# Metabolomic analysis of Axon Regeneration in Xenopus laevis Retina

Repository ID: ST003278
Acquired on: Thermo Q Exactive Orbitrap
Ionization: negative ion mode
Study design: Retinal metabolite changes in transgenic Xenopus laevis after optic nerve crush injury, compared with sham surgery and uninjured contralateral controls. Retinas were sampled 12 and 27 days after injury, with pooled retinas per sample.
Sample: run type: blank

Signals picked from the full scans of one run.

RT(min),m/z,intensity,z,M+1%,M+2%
8.01,150.9405,7.5e2,-,-,-
8.01,166.9233,7.2e2,-,-,-
8.01,199.8043,7.0e2,-,-,-
8.01,218.9338,6.0e2,-,-,-
8.04,164.8351,4.3e4,-,-,-
8.04,132.8667,4.2e4,-,-,-
8.04,172.8669,1.1e4,-,-,-
8.04,189.9307,1.1e4,-,-,-
8.04,180.8987,1.1e4,-,-,-
8.04,258.9157,7.7e3,-,-,-
8.04,204.9434,5.3e3,-,-,-
8.04,166.8322,4.9e3,-,-,-
8.04,146.9375,4.8e3,-,-,-
8.04,136.8608,4.3e3,-,-,-
8.04,257.9188,4.2e3,-,-,-
8.04,113.9877,4.2e3,-,-,-
8.04,218.0929,3.6e3,-,-,-
8.04,163.8385,3.4e3,-,-,-
8.04,126.8798,3.3e3,-,-,-
8.04,128.8768,2.8e3,-,-,-
8.04,192.9280,2.5e3,-,-,-
8.04,145.9406,2.2e3,-,-,-
8.04,159.8441,1.5e3,-,-,-
8.04,250.8838,1.4e3,-,-,-
8.04,159.9783,1.1e3,-,-,-
8.04,157.8700,1.1e3,-,-,-
8.04,135.9698,7.8e2,-,-,-
8.04,240.9813,7.5e2,-,-,-
8.04,398.9507,7.1e2,-,-,-
8.04,256.9203,7.0e2,-,-,-
8.04,183.8475,6.6e2,-,-,-
8.06,87.6985,7.7e2,-,-,-
8.11,87.7018,8.5e2,-,-,-
8.14,298.9429,3.5e2,-,-,-
8.24,80.9735,2.8e4,-,-,-
8.24,172.0871,2.0e4,-,-,-
8.24,105.0180,1.2e4,-,-,-
8.24,102.9555,8.9e3,-,-,-
8.24,92.0057,6.6e3,-,-,-
8.24,82.9527,4.9e3,-,-,-
8.24,93.0066,3.2e3,-,-,-
8.24,84.9498,2.2e3,-,-,-
8.30,132.8667,2.9e4,-,-,-
8.30,134.8637,1.9e4,-,-,-
8.30,190.9276,1.3e4,-,-,-
8.30,127.0001,4.7e3,-,-,-
8.30,146.9376,3.5e3,-,-,-
8.30,126.8798,2.6e3,-,-,-
8.30,789.3081,8.3e2,-,-,-
8.30,181.9755,7.4e2,-,-,-
8.32,80.9735,8.9e3,-,-,-
8.42,87.6968,7.0e2,-,-,-
8.42,87.7001,6.9e2,-,-,-
8.45,87.6983,9.3e2,-,-,-
8.45,91.8758,6.3e2,-,-,-
8.47,172.0870,4.2e4,1,10,-
8.47,190.9276,3.8e4,1,2,9
8.47,134.8637,3.8e4,-,-,-
8.47,180.9722,3.5e4,1,4,-
8.47,170.8699,3.1e4,-,-,-
8.47,134.8644,2.5e4,-,-,-
8.47,172.8669,1.8e4,-,-,-
8.47,136.8619,1.7e4,-,-,-
8.47,208.0640,1.7e4,1,13,31
8.47,189.9307,1.6e4,-,-,-
8.47,248.9601,1.5e4,-,-,-
8.47,180.8987,1.5e4,-,-,-
8.47,158.8457,1.2e4,-,-,-
8.47,174.9551,1.2e4,-,-,-
8.47,258.9157,1.1e4,-,-,-
8.47,102.9555,1.0e4,-,-,-
8.47,204.9434,9.2e3,-,-,-
8.47,170.9433,8.2e3,-,-,-
8.47,128.9584,7.7e3,-,-,-
8.47,127.0000,6.7e3,-,-,-
8.47,146.9375,6.4e3,-,-,-
8.47,129.9746,6.1e3,-,-,-
8.47,248.8867,5.7e3,-,-,-
8.47,136.8607,5.3e3,-,-,-
8.47,226.9655,5.3e3,-,-,-
8.47,316.9476,5.1e3,-,-,-
8.47,126.8798,5.1e3,-,-,-
8.47,242.9432,4.8e3,-,-,-
8.47,187.8601,4.7e3,-,-,-
8.47,182.8958,4.7e3,-,-,-
8.47,82.9527,4.6e3,-,-,-
8.47,179.9019,4.6e3,-,-,-
8.47,155.8731,4.6e3,-,-,-
8.47,137.0080,4.5e3,-,-,-
8.47,257.9188,4.3e3,-,-,-
8.47,238.9312,4.2e3,-,-,-
8.47,203.9465,4.1e3,-,-,-
8.47,218.0929,4.0e3,-,-,-
8.47,184.8856,4.0e3,-,-,-
8.47,189.8572,3.8e3,-,-,-
8.47,169.8730,3.8e3,-,-,-
8.47,326.9032,3.6e3,-,-,-
8.47,194.9879,3.2e3,-,-,-
8.47,171.8701,3.0e3,-,-,-
8.47,174.8640,3.0e3,-,-,-
8.47,186.8827,2.9e3,-,-,-
8.47,247.8898,2.9e3,-,-,-
8.47,138.8590,2.8e3,-,-,-
8.47,188.9323,2.6e3,-,-,-
8.47,128.8768,2.6e3,-,-,-
8.47,181.8990,2.4e3,-,-,-
8.47,119.9457,2.4e3,-,-,-
8.47,172.9403,2.4e3,-,-,-
8.47,148.9486,2.3e3,-,-,-
8.47,272.9314,2.3e3,-,-,-
8.47,136.9086,2.3e3,-,-,-
8.47,316.8743,2.2e3,-,-,-
8.47,421.2264,2.0e3,-,-,-
8.47,196.9462,1.9e3,-,-,-
8.47,250.8838,1.9e3,-,-,-
8.47,145.9406,1.9e3,-,-,-
8.47,195.8100,1.8e3,-,-,-
8.47,159.8441,1.8e3,-,-,-
8.47,330.9634,1.8e3,-,-,-
8.47,325.9063,1.7e3,-,-,-
8.47,240.9283,1.7e3,-,-,-
8.47,159.9783,1.6e3,-,-,-
8.47,238.8578,1.6e3,-,-,-
8.47,228.9024,1.6e3,-,-,-
8.47,260.9161,1.6e3,-,-,-
8.47,332.9217,1.5e3,-,-,-
8.47,206.9438,1.4e3,-,-,-
8.47,256.0492,1.4e3,-,-,-
8.47,154.9176,1.4e3,-,-,-
8.47,168.8352,1.4e3,-,-,-
8.47,216.9366,1.3e3,-,-,-
8.47,194.9235,1.3e3,-,-,-
8.47,249.9415,1.3e3,-,-,-
8.47,240.9812,1.2e3,-,-,-
8.47,249.8870,1.2e3,-,-,-
8.47,271.9345,1.2e3,-,-,-
8.47,230.8995,1.2e3,-,-,-
8.47,193.9176,1.1e3,-,-,-
8.47,296.8900,1.1e3,-,-,-
8.47,340.9186,1.1e3,-,-,-
8.47,262.9025,1.1e3,-,-,-
8.47,166.9233,1.1e3,-,-,-
8.47,152.8826,1.0e3,-,-,-
8.47,394.8904,1.0e3,-,-,-
8.47,398.9508,1.0e3,-,-,-
8.47,325.1841,9.2e2,-,-,-
8.47,135.9117,9.2e2,-,-,-
8.47,200.1185,8.5e2,-,-,-
8.47,330.8901,8.5e2,-,-,-
8.47,237.8610,8.4e2,-,-,-
8.47,254.9166,7.3e2,-,-,-
8.47,214.1343,6.7e2,-,-,-
8.47,121.9428,6.4e2,-,-,-
8.47,135.9698,5.8e2,-,-,-
8.50,80.9735,2.5e4,-,-,-
8.50,208.9339,1.5e3,-,-,-
8.50,232.9143,6.5e2,-,-,-
8.53,209.8332,1.0e3,-,-,-
8.56,105.0180,1.6e4,-,-,-
8.56,102.9555,1.2e4,-,-,-
8.56,82.9705,1.1e4,-,-,-
8.56,92.0057,7.9e3,-,-,-
8.56,158.9775,7.1e3,-,-,-
8.56,82.9527,5.4e3,-,-,-
8.56,104.9525,4.9e3,-,-,-
8.56,92.9267,3.1e3,-,-,-
8.56,96.9588,2.8e3,-,-,-
8.56,172.9932,2.0e3,-,-,-
8.56,107.9925,1.9e3,-,-,-
8.56,84.9498,1.7e3,-,-,-
8.56,94.9237,1.7e3,-,-,-
8.56,228.9936,1.6e3,-,-,-
8.56,105.9591,1.1e3,-,-,-
8.56,126.9347,7.6e2,-,-,-
8.56,311.1685,5.8e2,-,-,-
8.56,88.0026,4.4e2,-,-,-
8.58,134.8637,2.2e4,-,-,-
8.58,134.8649,1.4e4,-,-,-
8.58,119.0337,3.9e3,-,-,-
8.58,384.9352,2.8e3,-,-,-
8.58,168.9884,1.0e3,-,-,-
8.58,105.0174,9.7e2,-,-,-
8.58,75.0074,9.4e2,-,-,-
8.58,232.9441,8.6e2,-,-,-
8.58,312.9727,7.9e2,-,-,-
8.58,231.9312,7.3e2,-,-,-
8.58,249.9635,6.9e2,-,-,-
8.58,256.9590,6.6e2,-,-,-
8.58,182.9877,6.1e2,-,-,-
8.58,789.3012,5.9e2,-,-,-
8.58,87.7022,5.3e2,-,-,-
8.58,90.9934,5.2e2,-,-,-
8.58,520.9097,4.9e2,-,-,-
8.61,993.5559,4.6e2,-,-,-
8.66,294.9821,4.8e2,-,-,-
8.68,80.9735,2.5e4,-,-,-
8.68,105.0180,1.7e4,-,-,-
8.68,132.8667,1.5e4,-,-,-
8.68,190.9277,1.1e4,-,-,-
8.74,87.6972,9.1e2,-,-,-
